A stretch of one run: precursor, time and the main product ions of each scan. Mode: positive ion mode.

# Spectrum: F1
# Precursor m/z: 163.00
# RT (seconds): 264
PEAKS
105.0338/32
116.9663/26
139.9820/100

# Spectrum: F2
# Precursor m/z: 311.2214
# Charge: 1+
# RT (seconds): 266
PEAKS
107.0858/37
109.1014/62
119.0857/31
121.1012/35
125.0961/44
127.1118/39
131.0856/22
133.1012/34
135.1167/24
137.0960/36
139.1118/40
147.1168/27
149.0960/29
151.1118/36
155.1065/45
163.1117/33
177.1275/22
209.1171/27
247.2051/23
275.2001/99
293.2104/100
311.2188/30

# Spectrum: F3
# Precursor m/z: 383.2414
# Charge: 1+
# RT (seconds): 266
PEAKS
105.0704/30
107.0859/43
109.1014/76
111.0808/37
119.0857/36
121.1013/28
123.0805/42
125.0960/54
133.1011/31
135.0802/34
137.0959/62
149.0959/38
151.1118/30
155.1061/25
163.1116/54
165.0909/34
193.1219/30
207.1379/63
245.1892/28
273.1847/31
291.1950/100
383.2413/48

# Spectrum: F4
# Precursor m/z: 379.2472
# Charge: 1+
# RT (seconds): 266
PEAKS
107.0859/32
109.1015/29
111.0808/21
119.0857/27
125.0963/42
127.0753/26
127.1116/34
133.1011/28
135.0804/19
137.0958/20
147.1166/19
151.1115/22
153.0908/23
155.1070/18
159.1166/19
163.1121/25
165.1275/23
167.1065/22
209.1169/50
221.1174/18
259.1688/35
379.2466/100

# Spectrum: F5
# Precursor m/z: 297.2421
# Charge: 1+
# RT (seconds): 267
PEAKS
107.0858/67
109.1014/92
111.0807/30
119.0858/19
121.1013/98
123.1169/32
125.0961/22
127.1118/62
133.1012/21
135.1168/100
137.1323/23
147.1167/21
149.1323/82
151.1480/20
161.1322/19
163.1115/30
163.1479/19
173.1322/19
233.2261/44
243.2102/34
261.2209/57
279.2313/47

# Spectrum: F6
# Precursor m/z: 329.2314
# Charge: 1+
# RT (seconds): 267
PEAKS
107.0856/20
109.1015/48
111.0443/16
119.0855/13
121.1013/32
123.1169/20
125.0959/21
127.1117/28
133.1011/17
135.1167/20
137.0961/13
139.1114/19
151.1115/13
153.0910/14
155.1062/26
163.1115/16
165.1275/12
229.1947/13
247.2054/17
265.2156/85
275.1999/45
293.2106/100

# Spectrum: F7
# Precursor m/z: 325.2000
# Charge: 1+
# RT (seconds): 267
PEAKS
107.0860/56
109.1014/54
119.0855/35
121.1014/37
123.0808/41
125.0962/69
133.1008/35
135.0803/46
135.1169/31
137.0960/33
153.0906/44
155.1068/33
163.1115/39
179.1059/33
191.1063/54
193.1223/100
261.1844/43
271.1690/31
279.1958/40
289.1791/58
307.1906/36
325.1982/86

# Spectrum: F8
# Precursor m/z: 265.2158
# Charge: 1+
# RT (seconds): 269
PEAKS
107.0858/33
109.1013/76
119.0856/20
121.1009/39
123.0806/23
123.1168/100
133.1012/18
135.1170/40
137.1326/28
145.1009/21
149.0960/35
149.1324/21
151.1120/19
159.1168/24
163.1119/22
173.1324/25
177.0916/17
177.1274/28
195.1374/20
247.1689/17
247.2054/19
265.2171/99

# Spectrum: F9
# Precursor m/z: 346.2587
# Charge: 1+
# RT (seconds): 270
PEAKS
109.1014/15
113.0964/5
119.0857/5
121.1013/8
123.1172/8
125.0963/5
127.1118/16
135.1167/5
139.1118/8
149.0959/5
155.1067/33
165.1273/6
167.1067/5
175.0964/5
177.0908/4
229.1949/8
247.2052/21
251.1998/10
265.2159/100
275.2006/8
293.2105/20
311.2218/5

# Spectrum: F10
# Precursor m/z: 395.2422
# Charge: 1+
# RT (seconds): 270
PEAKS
105.0700/6
107.0858/13
109.0649/9
109.1013/11
119.0856/8
121.1011/9
123.0805/9
125.0596/7
125.0961/12
127.1116/7
133.1011/8
135.0807/7
147.1170/7
155.1065/8
163.1111/7
165.1278/11
173.1323/8
209.1170/13
303.2314/12
335.2191/7
377.2294/8
395.2403/100

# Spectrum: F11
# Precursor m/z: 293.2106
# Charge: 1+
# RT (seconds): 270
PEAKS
105.0702/24
107.0858/33
109.1015/26
119.0857/26
121.1014/31
123.0805/23
133.1012/34
135.1168/21
137.0959/26
145.1011/23
147.1167/26
149.0960/27
151.1116/100
159.1168/28
161.0958/28
163.1115/55
177.1271/38
223.1324/22
229.1949/26
247.2055/27
275.1999/64
293.2100/79

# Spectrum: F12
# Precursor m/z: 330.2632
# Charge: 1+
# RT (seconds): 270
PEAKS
105.0702/8
107.0858/18
109.1015/11
119.0857/8
121.1014/13
125.0962/92
133.1012/14
135.0804/10
135.1168/12
143.1064/8
147.1165/7
149.1323/7
151.1117/31
153.0911/10
161.1323/23
163.1117/16
171.1015/31
179.1430/18
189.1120/100
241.1952/7
259.2057/13
277.2159/79

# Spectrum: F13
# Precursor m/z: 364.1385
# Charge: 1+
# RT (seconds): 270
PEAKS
105.0338/56
149.0596/100
181.0493/38

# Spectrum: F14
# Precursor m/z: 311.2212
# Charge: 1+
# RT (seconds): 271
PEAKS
107.0858/59
109.1015/80
119.0857/49
121.1012/55
123.0805/40
125.0962/41
127.1117/64
133.1012/64
135.1167/33
137.0960/50
139.0752/47
147.1167/32
149.1323/34
151.1116/42
155.1066/94
159.1165/31
163.1114/39
181.1223/42
209.1172/34
247.2048/30
275.1999/100
293.2104/90

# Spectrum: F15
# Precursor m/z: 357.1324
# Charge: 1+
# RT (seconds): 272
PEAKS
105.0338/24
109.0650/3
109.1012/4
119.0493/4
123.0806/3
125.0962/3
135.1167/3
145.1009/3
147.0439/45
149.0596/100
163.1115/3
165.0918/2
191.0701/62
223.1327/4

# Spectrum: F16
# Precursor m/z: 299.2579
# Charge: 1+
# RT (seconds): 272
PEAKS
107.0857/54
109.1015/83
111.1170/58
119.0856/43
121.1012/50
123.1169/54
125.0961/100
133.1011/62
135.1166/34
137.0961/35
141.1273/42
147.1166/54
149.1322/38
155.1064/32
161.1322/50
163.1477/30
175.1481/39
189.1122/31
189.1639/30
235.1687/53
245.2261/65
263.2357/35

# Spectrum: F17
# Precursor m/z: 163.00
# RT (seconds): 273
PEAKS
105.0338/51
116.9663/27
139.9820/100
145.0647/2

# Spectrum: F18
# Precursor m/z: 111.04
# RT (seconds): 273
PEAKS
108.0324/100

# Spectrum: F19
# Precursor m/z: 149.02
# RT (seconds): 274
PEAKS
105.0338/100
107.0857/2
121.0285/8
121.1013/2
149.0233/33

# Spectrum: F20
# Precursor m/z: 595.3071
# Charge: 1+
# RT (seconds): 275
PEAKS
119.0852/1
123.0419/1
123.0798/2
125.0953/2
133.0851/1
183.0995/3
189.1106/2
191.1049/1
209.0782/25
211.0922/2
227.1268/5
249.1084/1
267.1174/1
351.1766/4
351.2135/4
379.2082/1
407.2009/19
407.2477/1
409.2187/19
435.1980/11
577.3236/1
595.3054/100

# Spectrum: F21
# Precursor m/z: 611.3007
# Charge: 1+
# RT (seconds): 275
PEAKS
107.0853/2
125.0958/4
189.1118/4
197.0782/12
211.0938/28
213.1118/6
227.1275/12
249.1080/2
367.2068/2
401.2152/2
423.1974/54
437.2136/30
593.3220/2
611.3001/100

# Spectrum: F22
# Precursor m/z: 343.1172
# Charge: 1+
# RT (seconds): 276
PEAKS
105.0338/19
109.1014/5
125.0599/5
125.0962/2
127.1119/5
133.0284/33
143.0702/11
149.0596/100
163.0752/4
177.0545/15
240.2318/3

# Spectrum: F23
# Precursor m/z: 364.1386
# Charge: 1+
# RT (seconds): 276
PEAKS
105.0338/56
149.0597/100
181.0494/36

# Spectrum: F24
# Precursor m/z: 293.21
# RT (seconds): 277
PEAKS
105.0702/25
107.0858/56
109.1014/30
119.0857/29
121.1013/31
123.0808/23
125.0962/33
131.0855/25
133.1011/32
135.1169/31
137.0961/28
145.1009/22
147.1165/32
149.0960/62
149.1324/21
151.1116/89
159.1165/23
163.1114/33
177.1273/23
247.2050/22
275.2002/63
293.2098/100

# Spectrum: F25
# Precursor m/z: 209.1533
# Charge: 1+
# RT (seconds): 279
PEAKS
107.0492/31
107.0858/54
109.1014/47
111.0806/28
121.1013/62
123.0805/56
123.1168/25
131.0851/28
133.1013/35
135.1166/56
145.1012/33
149.0965/47
149.1325/34
151.1118/50
153.0911/26
153.1271/27
163.1114/53
173.0961/33
191.1069/55
191.1425/33
191.1794/44
209.1531/100

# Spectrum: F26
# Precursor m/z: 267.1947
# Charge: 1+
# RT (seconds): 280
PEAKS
107.0858/46
109.0647/5
109.1014/9
111.0805/7
119.0856/8
121.1014/7
123.0805/8
123.1170/6
125.0962/100
133.1015/13
137.0958/9
141.0908/8
147.1167/8
149.0957/6
151.1113/12
161.1319/6
165.1272/6
203.1788/6
209.1164/6
221.1899/9
249.1475/8
249.1850/14

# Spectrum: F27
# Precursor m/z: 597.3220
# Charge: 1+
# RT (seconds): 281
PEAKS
125.0979/5
171.1030/1
183.0992/8
189.1120/4
211.0938/18
227.1275/13
249.1093/5
353.2292/3
387.2376/3
409.2185/52
437.2140/22
597.3222/100

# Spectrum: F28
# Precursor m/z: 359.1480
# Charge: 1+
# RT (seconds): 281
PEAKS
105.0338/54
107.0493/2
121.0285/78
163.0752/79
179.0701/100

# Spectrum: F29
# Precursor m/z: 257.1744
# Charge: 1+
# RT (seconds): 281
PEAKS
105.0702/14
107.0859/3
109.1015/3
113.0963/6
123.0805/100
141.0909/41
151.0752/72
163.0283/2
169.0860/15
187.0961/11
221.1539/2
239.1653/2
240.0962/3

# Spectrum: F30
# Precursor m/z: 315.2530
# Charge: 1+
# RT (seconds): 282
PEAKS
105.0703/17
107.0857/45
109.1014/88
113.0962/72
119.0856/26
121.1011/50
123.1169/45
125.0960/27
133.1012/51
135.1169/39
137.1324/36
147.1166/51
149.0596/44
149.1323/36
153.1275/18
161.1331/23
163.1113/24
165.1275/22
173.1315/18
243.2101/36
261.2206/33
279.2313/100

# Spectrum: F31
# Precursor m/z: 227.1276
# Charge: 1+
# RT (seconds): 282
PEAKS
107.0858/37
109.1015/73
111.0807/10
121.1013/27
123.0806/20
125.0961/58
127.1118/15
133.1011/12
135.0804/24
135.1166/32
139.1115/9
141.0911/16
149.1324/19
151.1116/27
153.0910/13
163.1115/17
173.1324/12
189.1119/25
191.1430/12
191.1792/17
209.1535/20
227.1272/100

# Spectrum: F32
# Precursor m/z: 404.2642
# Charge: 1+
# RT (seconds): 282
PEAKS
107.0858/9
109.1015/6
121.1013/4
123.0807/2
125.0962/47
135.0805/5
143.1066/10
149.0595/5
153.0908/9
171.1012/28
189.1120/100
199.1327/5
211.0942/2
221.1173/4
227.1276/25
245.1381/5
259.1694/2
277.1797/5
277.2156/7
295.1899/7
369.2265/82
387.2370/20

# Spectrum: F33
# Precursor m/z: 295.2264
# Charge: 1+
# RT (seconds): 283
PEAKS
105.0702/14
107.0858/32
109.1014/31
113.0963/16
119.0856/20
121.1013/28
125.0963/28
133.1011/23
135.1168/22
137.0962/13
145.1010/12
147.1168/20
149.0961/11
149.1325/16
151.1116/38
161.1323/21
163.1115/14
165.1273/47
179.1429/15
259.2054/17
277.2158/100
295.2260/60

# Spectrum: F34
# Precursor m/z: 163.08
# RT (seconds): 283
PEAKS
105.0338/100
116.9663/25
139.9820/94
145.0645/2

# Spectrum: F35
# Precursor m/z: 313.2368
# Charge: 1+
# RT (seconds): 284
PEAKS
105.0702/8
107.0858/14
109.1014/20
113.0964/15
119.0857/10
121.1014/11
123.1171/8
125.0962/16
127.1118/7
133.1011/18
135.1169/8
139.1116/6
147.1168/12
149.0960/7
151.1117/18
161.1321/6
165.1273/31
189.1117/6
259.2052/10
268.2630/22
277.2158/81
295.2262/100

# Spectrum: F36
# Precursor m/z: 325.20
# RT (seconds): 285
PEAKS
107.0858/25
109.1014/100
119.0856/36
121.1014/30
123.0805/19
125.0963/43
131.0857/12
133.1013/27
135.0804/12
135.1165/22
137.0960/44
141.0909/13
145.1009/16
149.0957/13
151.1118/26
153.0908/14
155.1064/32
163.1117/22
261.1838/12
289.1795/16
307.1895/17
325.1974/11

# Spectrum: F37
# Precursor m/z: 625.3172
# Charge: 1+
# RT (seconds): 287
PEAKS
125.0961/4
171.1016/2
189.1118/6
211.0938/43
227.1273/22
249.1090/3
381.1775/2
415.2323/3
437.2138/75
455.2144/2
625.3180/100

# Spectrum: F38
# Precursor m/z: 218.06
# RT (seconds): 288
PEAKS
105.0338/100
106.0372/3
179.0014/10
197.0119/49
215.0224/19

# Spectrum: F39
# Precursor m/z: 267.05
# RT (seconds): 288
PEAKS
105.0339/9
107.0858/4
109.1016/4
119.0855/3
121.1012/4
133.1014/3
135.1169/3
147.1169/3
151.1119/4
160.9909/3
179.0013/21
197.0119/100
209.1170/3
214.9852/3
215.0224/34
226.9844/3
249.1856/3
267.0532/11

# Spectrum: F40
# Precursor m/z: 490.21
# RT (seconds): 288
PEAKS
105.0338/84
106.0371/2
149.0597/100
150.0631/3
179.0016/2
195.0488/3
197.0120/9
215.0230/3
267.0539/12
273.0775/6
285.0641/4
327.0534/4
334.0958/73
345.0651/4
371.0802/30
372.0844/2
389.0915/3
475.1057/78
476.1094/7

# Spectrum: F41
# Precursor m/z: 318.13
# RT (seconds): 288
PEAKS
105.0338/24
106.0371/21
107.0390/6
108.0412/4
149.0596/69
150.0630/100
151.0651/67
152.0675/43

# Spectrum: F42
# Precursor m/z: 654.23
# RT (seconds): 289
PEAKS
337.1041/54
338.1075/95
339.1100/100
340.1126/52

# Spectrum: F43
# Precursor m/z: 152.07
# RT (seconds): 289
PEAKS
105.0338/6
106.0371/21
107.0398/8
108.0414/22
152.0676/100

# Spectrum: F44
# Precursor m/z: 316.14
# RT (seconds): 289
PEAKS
105.0338/24
106.0371/15
149.0596/100
150.0629/97

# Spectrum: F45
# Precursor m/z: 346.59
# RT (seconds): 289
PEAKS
105.0338/100
106.0371/8
116.9663/2
149.0596/55
150.0630/5
220.9922/12
221.9938/2
247.0077/26
248.0094/5
261.0234/2
273.0236/16
274.0253/4
291.0340/16
292.0359/4

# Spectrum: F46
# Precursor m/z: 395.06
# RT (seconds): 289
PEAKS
105.0337/32
105.0700/5
107.0855/3
109.0649/3
109.1014/6
116.9663/5
121.1015/3
123.0807/3
125.0962/7
131.0853/2
133.1013/6
135.0808/2
139.1110/2
147.1165/3
149.0596/41
153.0915/2
220.9923/38
247.0076/100
261.0231/8
273.0230/50
289.0386/2
291.0338/62

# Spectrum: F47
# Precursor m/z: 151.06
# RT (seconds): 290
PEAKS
105.0338/70
106.0371/57
107.0396/100

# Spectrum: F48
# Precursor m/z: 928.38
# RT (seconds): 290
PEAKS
131.0862/4
167.0849/4
169.1010/4
305.1907/4
306.1925/4
365.2108/5
366.2135/13
448.2162/5
507.2357/4
508.2383/6
567.2566/6
568.2607/23
627.2774/6
628.2783/44
687.2994/13
688.3008/48
747.3195/6
748.3212/74
807.3429/6
808.3428/100
868.3621/77
928.3787/16

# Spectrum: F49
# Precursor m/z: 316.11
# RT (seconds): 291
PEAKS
105.0338/25
106.0371/15
149.0597/100
150.0630/98

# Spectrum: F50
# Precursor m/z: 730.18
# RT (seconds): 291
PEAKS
149.0596/19
189.1131/3
197.0121/3
227.1269/6
299.2715/3
416.0642/100
434.0760/38
542.1348/3
695.5283/3
714.9767/4
718.0736/3

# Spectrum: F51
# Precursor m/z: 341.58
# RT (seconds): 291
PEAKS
105.0337/100
149.0596/79
150.9838/7
182.9738/3
194.9735/2
212.9841/8
220.9891/7
238.9996/16
263.0201/2
265.0153/15
281.0305/3
283.0258/23

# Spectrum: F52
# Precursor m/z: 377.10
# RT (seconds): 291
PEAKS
105.0338/28
106.0369/3
149.0597/100
150.0630/31
229.0449/5

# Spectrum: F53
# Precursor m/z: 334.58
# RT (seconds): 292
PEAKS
105.0338/100
106.0371/11
149.0596/97
150.0629/24
151.0651/9
160.9904/4
179.0014/18
197.0119/22
215.0224/4
249.0423/2
267.0536/16
268.0567/3
285.0649/4
327.0535/4

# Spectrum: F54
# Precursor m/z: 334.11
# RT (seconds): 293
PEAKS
105.0338/90
106.0372/5
149.0597/100
150.0630/20
151.0652/11
160.9904/3
179.0014/15
197.0120/19
215.0227/4
249.0427/2
267.0536/15
285.0648/3
327.0532/4

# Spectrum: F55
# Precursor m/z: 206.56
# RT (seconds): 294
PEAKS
105.0338/100
106.0373/4
160.9897/4
179.0014/19
197.0118/46

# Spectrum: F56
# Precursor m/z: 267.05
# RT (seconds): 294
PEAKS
105.0338/10
107.0856/3
109.1015/4
121.1012/3
123.0803/4
125.0958/3
137.0959/3
149.0594/4
153.9923/3
160.9902/3
164.9958/2
179.0013/24
197.0120/100
209.1167/4
214.9864/5
215.0224/34
221.1896/3
225.1847/7
226.9844/3
249.1846/6
264.9998/3
267.0536/13

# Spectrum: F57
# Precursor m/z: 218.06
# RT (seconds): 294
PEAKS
105.0338/100
106.0372/3
160.9903/2
179.0014/12
197.0120/52
215.0225/17

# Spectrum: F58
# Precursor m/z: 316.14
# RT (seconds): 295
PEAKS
105.0338/23
106.0371/14
149.0597/100
150.0630/99

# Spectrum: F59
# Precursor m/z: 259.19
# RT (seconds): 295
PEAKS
107.0858/17
111.0808/2
117.0909/5
125.0962/100
135.0804/11
139.1118/2
143.1066/15
153.0910/11
171.1013/17
189.1120/61
241.2709/2

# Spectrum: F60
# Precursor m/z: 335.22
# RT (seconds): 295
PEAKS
105.0338/100
106.0372/23
107.0859/3
109.1013/4
133.1012/4
149.0596/93
150.0630/45
151.0652/17
152.0674/10
179.0014/5
191.1065/3
195.0991/3
197.0119/19
198.0154/6
215.0225/7
246.2299/6
264.2395/5
267.0534/18
268.0570/4
285.0643/4
317.2108/4
335.2190/64

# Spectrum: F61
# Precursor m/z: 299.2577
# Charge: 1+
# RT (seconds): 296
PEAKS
105.0702/20
107.0858/39
109.1014/100
111.1171/49
119.0857/45
121.1012/41
123.1170/80
133.1012/62
135.1166/32
137.0961/23
137.1322/45
141.1272/66
147.1167/50
149.1322/26
151.1116/25
155.1429/78
161.1323/44
165.1274/21
175.1479/27
189.1637/23
245.2261/70
263.2368/35

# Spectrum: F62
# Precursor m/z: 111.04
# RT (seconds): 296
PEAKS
111.0444/37
111.0807/100
111.0922/18

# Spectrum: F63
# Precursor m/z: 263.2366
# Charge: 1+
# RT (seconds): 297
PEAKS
105.0703/16
107.0858/23
109.1015/53
119.0856/25
121.1013/30
123.1169/30
133.1012/37
135.1168/25
137.1325/13
147.1167/36
149.1323/27
151.1476/8
161.1323/26
163.1479/24
165.1639/17
175.1480/30
177.1643/7
179.1792/11
189.1634/15
219.2104/10
245.2260/100
263.2366/98

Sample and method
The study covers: Homo sapiens, Felis catus
Acquired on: qExactive
Preparation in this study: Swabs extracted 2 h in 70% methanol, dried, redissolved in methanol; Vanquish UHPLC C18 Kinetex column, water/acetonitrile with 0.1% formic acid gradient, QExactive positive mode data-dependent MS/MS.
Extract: 70% methanol swab extract
Method: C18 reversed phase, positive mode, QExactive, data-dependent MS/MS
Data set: Fermentation Festival Samples GNPS
